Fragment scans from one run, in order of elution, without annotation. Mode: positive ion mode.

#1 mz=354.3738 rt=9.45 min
mz <- c(354.3755, 284.2965, 131.1253, 107.0538, 172.1717, 252.0688, 183.0827, 158.1527, 95.0983, 213.0709, 296.1421, 141.0838, 100.0757, 116.1059, 149.1309, 243.2043, 312.3181, 101.0585, 130.1256, 285.2960, 166.1610, 311.3493)
relInt <- c(100, 46, 9, 9, 9, 8, 8, 8, 8, 8, 8, 7, 7, 7, 7, 7, 7, 7, 7, 7, 7, 7)

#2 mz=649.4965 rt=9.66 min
mz <- c(649.5013, 647.4536, 588.4343, 587.4376, 265.2808, 529.4633, 124.0880, 137.1333, 139.0347, 161.0833, 463.9852, 527.4091, 103.0384, 126.0693, 169.0947, 337.1330, 259.2546, 148.0961, 350.3295, 647.5447, 139.0863, 221.8406)
relInt <- c(100, 27, 20, 20, 18, 15, 14, 14, 13, 13, 13, 12, 12, 12, 11, 11, 11, 10, 10, 10, 10, 10)

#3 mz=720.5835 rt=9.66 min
mz <- c(184.0733, 327.2283, 185.0754, 265.2696, 257.2289, 385.2188, 520.5364, 231.1316, 214.1864, 124.0819, 605.5479, 258.2538, 657.5973, 124.9999, 135.1180, 369.1408, 277.1865, 156.0076, 197.1905, 406.3058, 327.1960, 477.2752)
relInt <- c(100, 15, 13, 11, 9, 9, 9, 9, 9, 8, 8, 8, 8, 8, 8, 8, 8, 8, 8, 8, 8, 8)

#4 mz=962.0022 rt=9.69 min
mz <- c(522.5985, 480.5143, 523.6008, 481.5113, 958.7401, 617.5054, 524.6040, 481.8463, 482.5200, 478.3619, 434.3319, 109.0768, 620.5831, 108.0846, 139.1497, 538.6003, 184.0765, 271.2585, 175.1343, 337.2770, 383.6913, 531.3865)
relInt <- c(100, 42, 35, 16, 13, 10, 10, 9, 9, 9, 8, 8, 8, 7, 7, 7, 7, 7, 7, 7, 7, 7)

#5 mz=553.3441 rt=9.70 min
mz <- c(497.2793, 498.2825, 441.2177, 550.6286, 282.3174, 254.2849, 284.2648, 285.2661, 492.5540, 551.4116, 515.3264, 490.3893, 164.1508, 442.2226, 325.9467, 287.3155, 441.2552, 137.1337, 510.3702, 510.5603, 283.2798, 465.5247)
relInt <- c(100, 18, 17, 17, 15, 15, 14, 13, 12, 11, 6, 6, 6, 5, 5, 5, 5, 5, 5, 5, 5, 5)

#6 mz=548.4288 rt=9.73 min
mz <- c(282.2779, 548.4305, 284.2558, 283.2830, 487.3759, 267.1862, 285.2619, 419.2427, 373.1659, 468.1223, 489.3943, 493.5521, 429.3651, 546.3892, 124.0820, 150.1059, 267.1568, 363.1814, 490.4019, 221.2194, 492.5449, 259.2420)
relInt <- c(100, 61, 20, 13, 8, 7, 7, 7, 6, 6, 6, 5, 5, 5, 5, 5, 5, 5, 5, 5, 5, 5)

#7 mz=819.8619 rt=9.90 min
mz <- c(184.0715, 185.0771, 480.5161, 522.5959, 481.5147, 511.5685, 523.5928, 761.5944, 817.5983, 567.3618, 454.5043, 227.2011, 301.2771, 201.1256, 550.6220, 780.5430, 154.1013, 393.2680, 438.4940, 482.5106, 293.2168, 338.1621)
relInt <- c(100, 35, 31, 20, 19, 17, 13, 13, 12, 12, 11, 11, 11, 10, 10, 9, 9, 9, 9, 9, 9, 8)

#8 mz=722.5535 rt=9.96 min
mz <- c(722.5547, 184.0746, 510.5593, 522.5976, 258.2345, 606.5549, 439.5177, 511.5728, 438.4940, 519.3939, 161.0832, 259.2385, 585.6514, 177.1073, 184.1113, 523.2925, 495.5597, 222.1425, 279.1555, 287.1495, 216.0959, 401.2607)
relInt <- c(100, 83, 21, 17, 15, 14, 14, 14, 13, 13, 13, 12, 12, 12, 12, 12, 12, 11, 11, 11, 11, 11)

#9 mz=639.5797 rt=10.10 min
mz <- c(639.5707, 258.2891, 137.1357, 124.0930, 461.4370, 374.2340, 307.3322, 482.5750, 143.1073, 279.3286, 352.3603, 249.1736, 401.3528, 445.3916, 386.3060, 118.0848, 195.1360, 225.1898, 282.2430, 225.2316, 319.2519, 329.2488)
relInt <- c(100, 21, 18, 16, 16, 15, 15, 15, 14, 14, 14, 14, 14, 14, 14, 14, 13, 13, 13, 13, 13, 13)

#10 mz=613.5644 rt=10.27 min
mz <- c(613.5594, 611.4445, 317.8257, 473.3881, 95.0828, 341.2810, 167.1129, 298.2666, 557.4641, 111.0977, 226.9562, 216.9122, 362.2683, 269.2552, 319.2718, 125.1004, 402.1895, 559.3759, 555.4385, 233.0334, 286.3218, 124.0878)
relInt <- c(100, 27, 18, 18, 16, 15, 15, 15, 15, 15, 15, 14, 14, 14, 14, 14, 14, 13, 13, 13, 13, 12)

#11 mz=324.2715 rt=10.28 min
mz <- c(324.2707, 99.0157, 123.1204, 319.3615, 121.0799, 322.2738, 292.8803, 100.0199, 211.0557, 95.0845, 112.0213, 211.1482, 284.1492, 221.2485, 120.8720, 145.0995, 177.1230, 140.0512, 227.1804, 159.0711, 109.0994, 286.1935)
relInt <- c(100, 8, 7, 5, 5, 5, 5, 5, 5, 5, 5, 4, 4, 4, 4, 4, 4, 4, 4, 4, 4, 4)

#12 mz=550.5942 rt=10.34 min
mz <- c(550.5968, 311.2928, 270.2787, 282.3154, 254.2832, 269.2943, 226.2502, 283.2606, 266.2806, 372.3366, 264.2728, 143.1257, 109.1033, 270.3206, 320.3525, 534.5639, 151.1516, 123.0958, 274.9296, 510.5444, 202.8288, 321.1962)
relInt <- c(100, 69, 54, 35, 29, 24, 19, 19, 18, 17, 17, 14, 13, 13, 13, 13, 13, 12, 12, 12, 12, 12)

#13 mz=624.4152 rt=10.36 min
mz <- c(551.3260, 495.2645, 607.3826, 496.2620, 622.0252, 439.2068, 552.3296, 608.3896, 264.2649, 313.2683, 277.2204, 369.3139, 553.3343, 105.0737, 218.0575, 497.2943, 495.3768, 337.1884, 193.1161, 95.0843, 115.0903, 141.1138)
relInt <- c(100, 88, 59, 48, 45, 41, 39, 34, 24, 24, 20, 17, 16, 14, 14, 13, 13, 12, 12, 12, 12, 12)

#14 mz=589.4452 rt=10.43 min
mz <- c(589.4393, 308.2953, 587.4589, 529.4271, 587.5445, 531.4549, 586.4980, 336.3242, 469.4256, 311.3123, 282.2808, 309.3312, 325.3233, 126.1336, 123.1356, 154.1653, 327.3396, 192.1478, 230.9162, 532.4821, 181.1879, 237.1347)
relInt <- c(100, 91, 54, 44, 43, 43, 32, 29, 28, 28, 27, 24, 24, 21, 21, 20, 20, 18, 18, 18, 18, 18)

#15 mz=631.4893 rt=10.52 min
mz <- c(631.4879, 319.2230, 629.3877, 313.2836, 135.1151, 173.1766, 239.1038, 255.2175, 189.0878, 629.4471, 361.2384, 189.1233, 299.0726, 406.3402, 167.1070, 509.0027, 212.1887, 263.0763, 303.1453, 576.5172, 610.4493, 629.3526)
relInt <- c(100, 24, 17, 11, 10, 10, 9, 9, 9, 9, 9, 9, 9, 9, 8, 8, 8, 8, 8, 8, 8, 8)

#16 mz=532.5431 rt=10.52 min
mz <- c(532.5451, 530.5386, 530.4496, 145.1063, 270.2824, 529.5331, 145.0728, 255.1667, 148.9821, 163.1098, 254.2816, 124.0829, 253.1449, 490.4051, 463.3883, 117.0885, 278.2586, 125.1287, 447.2920, 505.3614, 264.2738, 476.4095)
relInt <- c(100, 22, 19, 18, 17, 17, 16, 15, 15, 15, 15, 14, 14, 14, 14, 13, 13, 13, 13, 13, 13, 13)

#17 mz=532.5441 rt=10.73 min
mz <- c(532.5472, 529.4060, 293.1351, 138.1054, 125.0644, 205.0859, 362.9637, 519.5015, 137.1004, 284.2997, 244.2150, 493.4458, 225.1146, 322.3162, 241.1031, 495.3021, 530.3678, 252.1721, 295.2694, 530.5254, 471.4683, 518.2880)
relInt <- c(100, 27, 22, 21, 20, 20, 20, 18, 18, 18, 17, 17, 16, 16, 16, 16, 16, 15, 15, 15, 15, 15)

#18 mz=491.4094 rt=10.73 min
mz <- c(237.1043, 129.0887, 209.1509, 120.0779, 242.2834, 135.0021, 491.4107, 124.0860, 151.1446, 154.0914, 352.3703, 153.1281, 284.3011, 476.5078, 489.3919, 267.2586, 356.0365, 121.1016, 339.1058, 489.4317, 489.5067, 242.2527)
relInt <- c(100, 97, 97, 95, 95, 92, 92, 91, 91, 89, 88, 86, 85, 85, 85, 83, 83, 78, 78, 78, 74, 72)

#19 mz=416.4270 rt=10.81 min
mz <- c(416.4247, 210.9957, 371.2433, 372.2489, 239.1297, 357.1565, 241.0454, 361.2138, 245.0710, 373.2698, 146.0568, 165.1352, 402.3692, 221.1131, 149.0970, 369.2618, 157.0772, 273.1508, 325.2114, 317.3265, 366.4157, 99.0820)
relInt <- c(100, 12, 12, 11, 10, 10, 9, 9, 9, 9, 9, 9, 8, 8, 8, 8, 8, 8, 7, 7, 7, 7)

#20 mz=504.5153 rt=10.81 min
mz <- c(504.5146, 264.2719, 448.1356, 445.4004, 397.2025, 163.1538, 502.4725, 185.0785, 473.5615, 120.0435, 222.7685, 252.2741, 103.0788, 239.1328, 381.7937, 289.1003, 177.0944, 403.2163, 443.4267, 417.2006, 256.2679, 289.2930)
relInt <- c(100, 18, 17, 16, 15, 15, 15, 14, 14, 13, 13, 13, 13, 13, 13, 13, 13, 12, 12, 12, 12, 12)

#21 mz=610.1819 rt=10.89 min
mz <- c(355.0682, 239.0950, 299.0604, 356.0679, 357.0696, 285.0068, 221.0834, 149.0443, 167.0550, 240.0927, 266.9969, 281.0528, 373.0751, 415.0325, 300.0631, 418.9948, 147.0670, 286.0101, 344.9734, 400.9796, 222.0939, 150.0450)
relInt <- c(100, 56, 50, 40, 33, 32, 28, 28, 20, 18, 16, 16, 15, 15, 13, 13, 13, 13, 12, 11, 10, 9)

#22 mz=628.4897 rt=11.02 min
mz <- c(560.5026, 561.5095, 115.0844, 625.6181, 111.1187, 352.2187, 571.4756, 206.1984, 328.2543, 562.5518, 489.7764, 330.2488, 115.1015, 352.2784, 612.5169, 97.1035, 351.3045, 392.3879, 403.2549, 125.1338, 521.6124, 326.2262)
relInt <- c(100, 23, 9, 8, 8, 7, 7, 7, 7, 7, 6, 6, 6, 6, 6, 6, 6, 6, 6, 6, 6, 6)

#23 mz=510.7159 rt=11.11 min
mz <- c(510.7168, 508.7013, 492.6994, 493.7003, 144.1205, 99.0171, 507.6906, 124.1241, 381.4317, 144.1468, 216.2086, 495.8968, 127.1525, 196.1575, 507.7206, 469.5251, 506.6998, 204.2501, 268.2386, 456.4320, 127.1166, 385.2423)
relInt <- c(100, 12, 10, 7, 6, 5, 5, 5, 5, 4, 4, 4, 4, 4, 4, 4, 4, 4, 4, 4, 4, 4)

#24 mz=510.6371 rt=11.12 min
mz <- c(258.3236, 286.3555, 256.3031, 284.3352, 48.0024, 95.1026, 172.9022, 140.1663, 479.2458, 254.2877, 396.2431, 254.0825, 262.2914, 408.3480, 131.0558, 446.3725, 473.5012, 126.1527, 309.3394, 303.3618, 184.9164, 508.8334)
relInt <- c(100, 91, 87, 37, 36, 36, 35, 34, 33, 33, 33, 32, 31, 31, 31, 30, 30, 30, 30, 29, 28, 28)

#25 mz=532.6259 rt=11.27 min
mz <- c(532.6286, 494.5994, 343.3109, 473.4980, 166.1152, 167.1251, 97.1180, 253.1302, 448.2361, 487.4107, 504.0388, 471.5253, 530.5810, 264.3081, 485.5184, 530.5040, 250.2917, 436.6952, 393.3252, 396.2639, 125.0858, 399.3247)
relInt <- c(100, 30, 12, 11, 11, 10, 10, 9, 9, 9, 9, 9, 9, 9, 9, 9, 9, 9, 8, 8, 8, 8)

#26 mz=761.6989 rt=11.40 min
mz <- c(184.1013, 185.1046, 255.2704, 758.7237, 517.6145, 759.6857, 124.1082, 759.7917, 409.2760, 503.5166, 249.1850, 756.4230, 673.4020, 113.1495, 166.1263, 152.1269, 410.4391, 182.9884, 226.2861, 758.8744, 589.6654, 104.1253)
relInt <- c(100, 12, 9, 9, 9, 8, 7, 7, 7, 7, 6, 6, 6, 6, 6, 6, 6, 5, 5, 5, 5, 5)

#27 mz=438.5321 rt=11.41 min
mz <- c(438.5310, 214.2479, 270.3254, 200.2371, 186.2127, 228.2714, 200.2571, 256.3021, 436.0620, 327.2868, 382.2141, 325.2759, 420.2604, 207.1771, 242.2800, 368.4464, 253.0690, 302.1955, 405.8562, 385.4037, 392.4643, 112.0062)
relInt <- c(100, 16, 8, 7, 6, 5, 5, 5, 5, 4, 4, 4, 4, 4, 4, 4, 3, 3, 3, 3, 3, 3)

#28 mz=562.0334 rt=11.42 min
mz <- c(117.1071, 216.1685, 559.5560, 278.1677, 114.1518, 166.1107, 529.6228, 560.5215, 441.3875, 545.6491, 449.4637, 110.0915, 236.2129, 558.6910, 427.4579, 500.5436, 559.6515, 186.1534, 111.1306, 538.2308, 559.3725, 560.3274)
relInt <- c(100, 84, 80, 68, 67, 66, 65, 65, 64, 63, 58, 57, 57, 57, 56, 56, 56, 54, 53, 53, 53, 53)

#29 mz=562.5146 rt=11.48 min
mz <- c(562.5104, 125.1308, 560.5062, 297.2497, 139.1559, 255.2332, 165.1163, 269.2505, 559.4126, 410.3929, 534.4717, 124.0946, 253.2839, 324.3691, 560.5582, 488.5381, 506.3508, 506.6057, 286.3068, 558.9451, 560.3841, 233.1839)
relInt <- c(100, 24, 23, 16, 15, 15, 14, 14, 14, 13, 13, 13, 13, 12, 12, 12, 12, 12, 11, 11, 11, 11)

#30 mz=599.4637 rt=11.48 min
mz <- c(599.4621, 97.1029, 149.0257, 447.3925, 493.5442, 298.3199, 597.5392, 181.1904, 311.3062, 459.4852, 340.2884, 430.3781, 534.5865, 563.6026, 464.7711, 591.6822, 306.1261, 139.1465, 328.3567, 209.0643, 492.5547, 530.0417)
relInt <- c(100, 9, 8, 8, 8, 8, 7, 7, 7, 7, 7, 7, 7, 7, 7, 7, 7, 6, 6, 6, 6, 6)

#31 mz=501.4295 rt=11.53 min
mz <- c(501.4249, 245.0958, 171.0728, 123.1119, 109.0996, 271.3173, 111.1227, 499.3915, 499.4665, 483.8510, 453.3768, 482.4965, 475.5314, 124.0842, 338.3570, 193.0121, 203.1781, 286.3051, 293.1701, 399.3126, 499.3597, 325.1821)
relInt <- c(100, 72, 66, 62, 60, 57, 56, 53, 53, 51, 50, 50, 46, 45, 45, 44, 44, 43, 42, 39, 39, 37)

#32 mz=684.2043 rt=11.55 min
mz <- c(359.0289, 239.0970, 355.0689, 429.0890, 342.0230, 360.0273, 615.4955, 295.1047, 225.0430, 226.0377, 356.0745, 361.0280, 341.0192, 430.0878, 285.0095, 167.0553, 300.0711, 149.0450, 299.0589, 221.0786, 447.0962, 431.0859)
relInt <- c(100, 76, 71, 58, 50, 42, 39, 35, 34, 33, 33, 30, 29, 27, 27, 25, 24, 23, 21, 20, 19, 18)

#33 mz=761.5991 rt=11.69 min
mz <- c(184.0739, 185.0775, 761.6078, 759.6712, 759.6502, 759.5870, 481.5580, 745.3846, 759.8367, 249.1391, 494.5698, 512.5628, 645.5418, 175.1474, 496.3658, 124.0892, 167.0396, 181.0790, 260.1100, 132.0989, 135.1180, 137.1324)
relInt <- c(100, 19, 18, 15, 11, 10, 9, 8, 7, 7, 7, 7, 7, 7, 7, 6, 6, 6, 6, 6, 6, 6)

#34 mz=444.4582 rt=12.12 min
mz <- c(444.4556, 414.6871, 383.2088, 203.2122, 193.1171, 402.2935, 257.1341, 401.3173, 345.3030, 124.0892, 219.2166, 311.1636, 176.0642, 241.0238, 354.3820, 375.2733, 401.3443, 441.4699, 263.2357, 329.1949, 355.1945, 402.2457)
relInt <- c(100, 14, 12, 11, 10, 10, 10, 9, 9, 8, 8, 8, 8, 8, 8, 8, 8, 8, 7, 7, 7, 7)

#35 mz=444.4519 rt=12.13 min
mz <- c(444.4557, 123.0367, 167.9901, 204.1111, 113.0187, 124.0818, 258.0811, 205.0948, 289.1402, 318.1656, 151.0716, 133.1013, 269.3038, 355.2574, 177.0570, 352.3934, 440.9596, 442.3506, 305.2827, 166.1018)
relInt <- c(100, 10, 10, 10, 9, 9, 9, 8, 8, 7, 7, 7, 7, 6, 6, 6, 6, 6, 5, 4)

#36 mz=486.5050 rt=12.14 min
mz <- c(486.5068, 132.0531, 257.8768, 323.2953, 165.0914, 207.1496, 290.2974, 133.0856, 457.3463, 280.3054, 296.3024, 439.3623, 270.2767, 216.1806, 347.2664, 121.0997, 189.0473, 427.2761, 441.3437, 163.0012, 221.9943, 255.1104)
relInt <- c(100, 17, 13, 12, 12, 12, 11, 11, 11, 11, 11, 11, 10, 10, 10, 10, 10, 10, 10, 9, 9, 9)

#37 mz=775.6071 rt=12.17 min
mz <- c(494.5699, 124.0821, 773.5938, 495.5754, 184.0748, 775.5983, 208.8951, 133.0833, 294.7141, 256.2583, 773.6448, 165.1301, 241.1751, 433.3136, 123.0788, 125.1316, 413.2878, 467.8000, 435.3227, 269.2433, 383.0103, 773.8561)
relInt <- c(100, 28, 27, 25, 24, 24, 22, 15, 15, 14, 14, 13, 13, 13, 12, 12, 12, 12, 12, 11, 11, 11)

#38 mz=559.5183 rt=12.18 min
mz <- c(559.5183, 557.5849, 556.5732, 157.0026, 166.1023, 293.1910, 325.3798, 394.6915, 299.3082, 324.3269, 310.3125, 552.2210, 282.2806, 270.3200, 200.1243, 540.5402, 501.4615, 181.0793, 325.3293, 344.2293, 499.4095, 345.2775)
relInt <- c(100, 24, 22, 19, 16, 14, 14, 14, 14, 14, 13, 13, 13, 13, 12, 12, 12, 11, 11, 11, 11, 11)

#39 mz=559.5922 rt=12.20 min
mz <- c(559.5910, 308.3356, 500.6575, 153.1465, 165.1263, 158.1762, 247.1274, 121.0000, 240.0937, 351.3444, 301.1801, 351.8476, 183.0909, 291.3025, 419.4311, 557.6691, 431.4280, 329.2962, 357.1925, 137.1493, 289.1994, 501.5431)
relInt <- c(100, 18, 11, 10, 10, 9, 9, 9, 9, 9, 9, 9, 8, 8, 8, 8, 8, 8, 8, 7, 7, 7)

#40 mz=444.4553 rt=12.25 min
mz <- c(444.4536, 441.4797, 192.0622, 341.2425, 165.0065, 401.3507, 442.2694, 123.1376, 440.4696, 442.3433, 361.2985, 427.2539, 150.1124, 174.0197, 227.2545, 146.9967, 440.0942, 307.2296, 384.1837, 158.1543, 442.4032, 435.2412)
relInt <- c(100, 17, 16, 16, 15, 15, 15, 14, 14, 14, 14, 14, 14, 14, 13, 13, 12, 12, 11, 11, 10, 10)

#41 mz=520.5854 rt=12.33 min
mz <- c(520.5883, 254.2889, 268.3008, 270.3169, 266.2951, 282.3225, 506.3393, 454.2989, 284.2959, 391.2062, 476.3761, 242.2861, 478.5367, 187.0129, 436.4875, 95.0854, 282.2826, 222.1947, 237.1129, 111.1174, 264.2639, 518.4479)
relInt <- c(100, 49, 38, 36, 31, 25, 23, 22, 21, 21, 20, 19, 19, 18, 18, 18, 18, 18, 17, 17, 17, 17)

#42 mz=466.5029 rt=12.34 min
mz <- c(466.5004, 226.2555, 171.1423, 199.1245, 254.2799, 450.5044, 268.3074, 363.3671, 166.0947, 240.2748, 242.2464, 257.2588, 464.5602, 229.1299, 330.2529, 360.8668, 244.2643, 201.0800, 258.2655, 256.2631, 258.3088, 309.1686)
relInt <- c(100, 8, 8, 6, 6, 5, 5, 5, 5, 5, 5, 5, 5, 5, 4, 4, 4, 4, 4, 4, 4, 4)

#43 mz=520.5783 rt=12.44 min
mz <- c(520.5839, 282.3160, 264.2676, 254.2733, 506.5678, 518.3375, 282.2820, 256.2730, 122.0725, 254.2949, 226.2522, 152.1285, 478.5338, 464.5042, 130.1591, 134.9997, 137.1282, 110.9528, 454.4506, 446.0865, 518.5341, 476.0498)
relInt <- c(100, 76, 56, 55, 44, 29, 27, 26, 25, 25, 25, 24, 24, 23, 23, 23, 22, 21, 21, 21, 21, 20)

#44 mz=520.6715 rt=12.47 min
mz <- c(264.3202, 518.6058, 266.3245, 238.1283, 159.0402, 91.0673, 282.3168, 370.4067, 270.3221, 315.2437, 323.2281, 363.8856, 130.1223, 135.0273, 252.2993, 414.3066, 132.1301, 258.3211, 301.1936, 477.3886, 139.1728, 335.2646)
relInt <- c(100, 87, 58, 49, 46, 43, 43, 41, 39, 38, 38, 37, 36, 35, 34, 34, 33, 32, 32, 32, 31, 30)

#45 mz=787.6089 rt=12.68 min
mz <- c(184.0743, 508.5443, 282.2820, 494.5525, 726.6437, 124.0854, 134.9974, 435.3372, 205.0886, 768.6425, 725.5029, 728.6545, 166.1039, 279.1533, 280.1985, 277.1027, 174.1432, 241.0443, 279.1945, 283.2045, 387.3896, 281.2543)
relInt <- c(100, 31, 16, 16, 16, 14, 14, 13, 13, 13, 13, 13, 12, 12, 12, 12, 12, 12, 12, 12, 12, 11)

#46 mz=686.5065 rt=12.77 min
mz <- c(617.5019, 618.5186, 619.5214, 617.5988, 684.6199, 102.0336, 227.2099, 95.0669, 176.1163, 683.7340, 305.2403, 627.5295, 128.1261, 516.5333, 175.0783, 559.5053, 627.3118, 225.1084, 369.3649, 409.3110, 425.3174, 241.0783)
relInt <- c(100, 61, 31, 26, 25, 22, 21, 20, 20, 19, 19, 18, 18, 17, 17, 17, 16, 16, 16, 16, 16, 15)

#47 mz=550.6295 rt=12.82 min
mz <- c(508.5451, 282.3158, 550.6353, 509.5506, 283.3207, 254.2860, 286.3088, 465.5205, 269.3013, 296.3243, 532.6801, 494.5600, 195.2141, 268.2977, 504.4149, 533.5343, 510.5423, 497.2795, 63.9697, 511.5428, 268.3266, 464.5191)
relInt <- c(100, 70, 52, 45, 36, 29, 22, 20, 19, 18, 16, 15, 14, 14, 14, 14, 14, 14, 13, 13, 12, 12)

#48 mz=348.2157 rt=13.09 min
mz <- c(230.1414, 148.0869, 231.1419, 248.1561, 149.0878, 214.1658, 216.8797, 190.0956, 302.2202, 165.1117, 175.1235, 107.0577, 304.1446, 131.0590, 206.1412, 207.1259, 150.0886, 165.0122, 232.1413, 124.0840, 189.1121, 254.1271)
relInt <- c(100, 61, 32, 9, 8, 8, 8, 8, 8, 8, 7, 7, 7, 7, 7, 7, 7, 7, 6, 6, 6, 6)

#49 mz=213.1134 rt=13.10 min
mz <- c(213.1123, 159.0956, 174.0931, 198.0985, 171.0751, 182.0671, 145.0780, 146.0827, 131.0600, 156.0526, 148.0838, 182.0939, 112.0760, 107.0804, 173.0957, 210.1097, 132.0691, 152.0603, 163.0494, 110.0712, 129.0461, 161.0857)
relInt <- c(100, 16, 14, 13, 13, 11, 11, 10, 10, 10, 9, 8, 8, 8, 8, 8, 7, 7, 7, 7, 7, 7)

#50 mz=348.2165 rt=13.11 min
mz <- c(230.1409, 148.0866, 231.1425, 149.0901, 124.0887, 206.1439, 107.0662, 224.0192, 222.1192, 207.1477, 250.1254, 199.0793, 204.0745, 248.1536, 207.1207, 230.8479, 331.1742, 214.1313, 166.0918, 189.1188, 151.0865, 226.1126)
relInt <- c(100, 48, 13, 12, 11, 10, 8, 7, 7, 7, 7, 7, 6, 6, 6, 6, 6, 6, 6, 6, 5, 5)

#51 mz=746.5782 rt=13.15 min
mz <- c(184.0726, 605.5547, 606.5610, 165.1192, 224.0184, 185.0768, 206.8832, 339.2971, 216.1686, 341.3130, 253.0694, 158.1172, 308.2908, 703.4490, 159.9647, 495.5720, 124.0882, 226.9532, 247.1125, 342.8792, 602.4992, 246.9376)
relInt <- c(100, 43, 14, 9, 9, 9, 9, 9, 9, 8, 8, 7, 7, 7, 7, 7, 7, 7, 7, 7, 7, 7)

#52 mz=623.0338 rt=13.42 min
mz <- c(623.0357, 540.0093, 477.9984, 620.8329, 435.1557, 304.9666, 518.8591, 610.9569, 437.2772, 478.9784, 274.9402, 496.9365, 216.7918, 269.9348, 406.9466, 434.8400, 413.0725, 133.0898, 563.2224, 258.9215, 290.9275, 320.9869)
relInt <- c(100, 34, 24, 16, 15, 14, 14, 14, 13, 13, 13, 13, 13, 13, 13, 13, 12, 12, 12, 12, 12, 12)

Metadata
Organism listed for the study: Pseudomonas aeruginosa group
MS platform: maXis
Health: cystic fibrosis
Setting: pH 8
Material: sputum culture in artificial CF medium
Title: WinCF pH Experiments
Keywords: cystic fibrosis
Accession: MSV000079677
